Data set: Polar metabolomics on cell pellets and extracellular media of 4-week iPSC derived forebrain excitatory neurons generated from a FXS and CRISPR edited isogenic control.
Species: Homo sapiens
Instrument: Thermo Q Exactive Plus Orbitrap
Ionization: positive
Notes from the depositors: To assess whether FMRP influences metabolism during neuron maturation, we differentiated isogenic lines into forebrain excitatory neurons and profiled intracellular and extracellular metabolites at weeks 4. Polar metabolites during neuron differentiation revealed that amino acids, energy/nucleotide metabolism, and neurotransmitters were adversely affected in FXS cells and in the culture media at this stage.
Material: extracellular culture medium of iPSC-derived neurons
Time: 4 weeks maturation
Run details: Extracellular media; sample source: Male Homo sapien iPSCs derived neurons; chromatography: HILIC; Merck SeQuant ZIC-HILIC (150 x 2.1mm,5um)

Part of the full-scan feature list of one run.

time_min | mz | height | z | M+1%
13.84 | 197.129 | 4.1e4 | - | -
13.84 | 88.079 | 3.5e4 | - | -
13.84 | 162.113 | 3.3e4 | - | -
13.86 | 96.958 | 5.6e4 | - | -
13.86 | 260.072 | 5.2e4 | - | -
13.89 | 133.101 | 4.1e4 | - | -
13.89 | 286.958 | 3.8e4 | - | -
13.89 | 223.154 | 3.6e4 | - | -
13.89 | 383.217 | 3.6e4 | - | -
13.89 | 110.097 | 3.2e4 | - | -
13.89 | 340.883 | 3.0e4 | - | -
13.91 | 180.904 | 6.4e4 | - | -
13.91 | 127.123 | 4.2e4 | - | -
13.91 | 230.175 | 3.8e4 | - | -
13.94 | 218.984 | 6.2e4 | - | -
13.94 | 274.057 | 4.0e4 | - | -
13.94 | 75.064 | 3.7e4 | - | -
13.94 | 195.113 | 3.7e4 | - | -
13.94 | 284.961 | 3.3e4 | - | -
13.96 | 201.973 | 9.2e4 | - | -
13.96 | 183.102 | 3.8e4 | - | -
14.01 | 198.128 | 3.5e4 | - | -
14.03 | 223.955 | 1.1e5 | - | -
14.03 | 163.033 | 8.0e4 | - | -
14.03 | 197.009 | 7.6e4 | - | -
14.03 | 140.959 | 5.2e4 | - | -
14.03 | 145.109 | 4.5e4 | - | -
14.03 | 191.180 | 4.0e4 | - | -
14.03 | 204.923 | 3.9e4 | - | -
14.03 | 127.062 | 3.9e4 | - | -
14.03 | 265.139 | 3.8e4 | - | -
14.03 | 201.123 | 3.4e4 | - | -
14.06 | 182.118 | 3.7e4 | - | -
14.06 | 165.113 | 3.1e4 | - | -
14.06 | 133.086 | 3.1e4 | - | -
14.08 | 161.999 | 6.9e4 | - | -
14.08 | 161.082 | 5.0e4 | - | -
14.08 | 159.100 | 4.1e4 | - | -
14.08 | 113.091 | 3.1e4 | - | -
14.10 | 279.102 | 5.0e4 | - | -
14.10 | 163.087 | 3.0e4 | - | -
14.13 | 124.004 | 4.8e4 | - | -
14.13 | 187.945 | 4.6e4 | - | -
14.13 | 71.069 | 4.2e4 | - | -
14.13 | 221.023 | 3.6e4 | - | -
14.13 | 213.149 | 3.5e4 | - | -
14.15 | 241.180 | 5.2e4 | - | -
14.15 | 126.078 | 4.0e4 | - | -
14.15 | 139.062 | 4.0e4 | - | -
14.15 | 183.113 | 3.4e4 | - | -
14.18 | 180.045 | 1.5e5 | - | -
14.18 | 162.076 | 5.5e4 | - | -
14.18 | 172.112 | 5.2e4 | - | -
14.18 | 149.096 | 4.9e4 | - | -
14.18 | 178.086 | 4.9e4 | - | -
14.18 | 242.999 | 4.8e4 | - | -
14.18 | 235.181 | 3.9e4 | - | -
14.18 | 115.076 | 3.8e4 | - | -
14.18 | 150.078 | 3.1e4 | - | -
14.20 | 178.059 | 6.5e4 | - | -
14.20 | 219.989 | 6.0e4 | - | -
14.20 | 157.989 | 5.5e4 | - | -
14.20 | 88.074 | 5.0e4 | - | -
14.20 | 107.086 | 4.3e4 | - | -
14.20 | 196.126 | 3.5e4 | - | -
14.20 | 111.044 | 3.5e4 | - | -
14.23 | 400.244 | 4.5e4 | - | -
14.23 | 199.170 | 3.2e4 | - | -
14.25 | 137.107 | 3.9e4 | - | -
14.27 | 122.007 | 2.4e5 | - | -
14.27 | 141.051 | 1.3e5 | - | -
14.27 | 173.092 | 4.0e4 | - | -
14.27 | 186.124 | 3.6e4 | - | -
14.27 | 383.217 | 3.3e4 | - | -
14.30 | 135.067 | 5.6e4 | - | -
14.30 | 84.064 | 4.9e4 | - | -
14.30 | 218.896 | 4.4e4 | - | -
14.30 | 201.160 | 4.3e4 | - | -
14.30 | 147.076 | 3.2e4 | - | -
14.30 | 176.082 | 3.0e4 | - | -
14.32 | 222.921 | 7.2e4 | - | -
14.32 | 113.046 | 4.4e4 | - | -
14.32 | 75.064 | 4.4e4 | - | -
14.32 | 197.129 | 3.8e4 | - | -
14.32 | 198.149 | 3.8e4 | - | -
14.32 | 123.117 | 3.5e4 | - | -
14.32 | 340.268 | 3.1e4 | - | -
14.35 | 181.031 | 7.5e4 | - | -
14.35 | 208.170 | 4.4e4 | - | -
14.35 | 161.092 | 3.0e4 | - | -
14.37 | 192.138 | 4.7e4 | - | -
14.37 | 244.903 | 4.7e4 | - | -
14.37 | 438.841 | 4.3e4 | - | -
14.37 | 184.108 | 3.7e4 | - | -
14.39 | 273.960 | 3.9e4 | - | -
14.39 | 160.965 | 3.7e4 | - | -
14.39 | 110.097 | 3.3e4 | - | -
14.42 | 203.956 | 7.6e4 | - | -
14.42 | 151.035 | 6.0e4 | - | -
14.42 | 135.117 | 4.6e4 | - | -
14.42 | 239.932 | 3.7e4 | - | -
14.44 | 101.035 | 5.2e4 | - | -
14.44 | 373.322 | 4.4e4 | - | -
14.44 | 199.015 | 3.8e4 | - | -
14.44 | 265.112 | 3.5e4 | - | -
14.47 | 141.077 | 5.2e4 | - | -
14.47 | 191.093 | 4.6e4 | - | -
14.47 | 238.180 | 3.7e4 | - | -
14.47 | 313.176 | 3.6e4 | - | -
14.47 | 125.091 | 3.5e4 | - | -
14.49 | 223.154 | 4.4e4 | - | -
14.49 | 107.086 | 3.9e4 | - | -
14.49 | 227.164 | 3.4e4 | - | -
14.51 | 128.090 | 5.6e4 | - | -
14.51 | 161.082 | 4.4e4 | - | -
14.51 | 117.139 | 4.2e4 | - | -
14.51 | 170.081 | 4.2e4 | - | -
14.51 | 154.061 | 3.7e4 | - | -
14.51 | 126.075 | 3.6e4 | - | -
14.51 | 378.901 | 3.3e4 | - | -
14.51 | 146.926 | 3.3e4 | - | -
14.54 | 280.984 | 7.5e4 | - | -
14.54 | 121.076 | 4.4e4 | - | -
14.54 | 154.990 | 4.1e4 | - | -
14.54 | 187.097 | 3.8e4 | - | -
14.59 | 154.098 | 1.3e5 | - | -
14.59 | 179.990 | 4.0e4 | - | -
14.59 | 260.072 | 3.6e4 | - | -
14.61 | 117.091 | 4.9e4 | - | -
14.61 | 155.093 | 4.5e4 | - | -
14.61 | 178.086 | 3.9e4 | - | -
14.61 | 180.138 | 3.9e4 | - | -
14.61 | 182.118 | 3.9e4 | - | -
14.63 | 87.056 | 1.4e5 | - | -
14.63 | 139.062 | 4.0e4 | - | -
14.63 | 297.242 | 3.9e4 | - | -
14.63 | 242.999 | 3.9e4 | - | -
14.63 | 165.113 | 3.4e4 | - | -
14.63 | 116.082 | 3.0e4 | - | -
14.66 | 137.065 | 4.5e4 | - | -
14.66 | 185.165 | 4.3e4 | - | -
14.66 | 227.201 | 4.1e4 | - | -
14.66 | 99.075 | 4.0e4 | - | -
14.66 | 162.103 | 3.6e4 | - | -
14.68 | 187.108 | 5.5e4 | - | -
14.68 | 313.176 | 4.1e4 | - | -
14.68 | 218.949 | 3.1e4 | - | -
14.71 | 106.053 | 3.3e4 | - | -
14.73 | 98.080 | 4.1e4 | - | -
14.73 | 127.062 | 3.9e4 | - | -
14.73 | 71.069 | 3.8e4 | - | -
14.73 | 173.092 | 3.8e4 | - | -
14.75 | 115.076 | 4.0e4 | - | -
14.75 | 188.093 | 4.0e4 | - | -
14.75 | 193.123 | 3.7e4 | - | -
14.75 | 75.058 | 3.7e4 | - | -
14.75 | 178.109 | 3.5e4 | - | -
14.75 | 254.175 | 3.5e4 | - | -
14.75 | 187.144 | 3.5e4 | - | -
14.78 | 120.973 | 2.3e5 | - | -
14.78 | 122.060 | 4.4e4 | - | -
14.78 | 199.015 | 4.0e4 | - | -
14.78 | 163.087 | 3.7e4 | - | -
14.78 | 88.051 | 3.5e4 | - | -
14.80 | 239.932 | 4.0e4 | - | -
14.83 | 196.126 | 3.8e4 | - | -
14.83 | 340.268 | 3.5e4 | - | -
14.83 | 226.180 | 3.2e4 | - | -
14.85 | 351.937 | 6.9e4 | - | -
14.85 | 139.075 | 5.1e4 | - | -
14.85 | 191.093 | 4.7e4 | - | -
14.85 | 192.102 | 4.6e4 | - | -
14.85 | 220.206 | 4.0e4 | - | -
14.85 | 199.170 | 3.7e4 | - | -
14.85 | 121.102 | 3.4e4 | - | -
14.87 | 197.154 | 4.4e4 | - | -
14.87 | 154.990 | 4.1e4 | - | -
14.87 | 183.113 | 3.7e4 | - | -
14.87 | 154.061 | 3.7e4 | - | -
14.90 | 111.075 | 3.5e4 | - | -
14.90 | 241.216 | 3.1e4 | - | -
14.92 | 159.100 | 5.2e4 | - | -
14.92 | 212.212 | 4.4e4 | - | -
14.92 | 184.920 | 4.2e4 | - | -
14.92 | 71.069 | 3.9e4 | - | -
14.95 | 137.107 | 4.9e4 | - | -
14.95 | 150.027 | 4.9e4 | - | -
14.95 | 183.102 | 4.5e4 | - | -
14.95 | 174.149 | 3.7e4 | - | -
14.95 | 205.108 | 3.5e4 | - | -
14.95 | 107.086 | 3.3e4 | - | -
14.97 | 176.093 | 4.0e4 | - | -
14.97 | 218.896 | 4.0e4 | - | -
14.97 | 112.062 | 4.0e4 | - | -
14.97 | 123.117 | 3.2e4 | - | -
15.00 | 274.994 | 5.6e4 | - | -
15.00 | 164.921 | 4.6e4 | - | -
15.00 | 220.170 | 3.7e4 | - | -
15.00 | 158.986 | 3.6e4 | - | -
15.02 | 206.190 | 3.3e4 | - | -
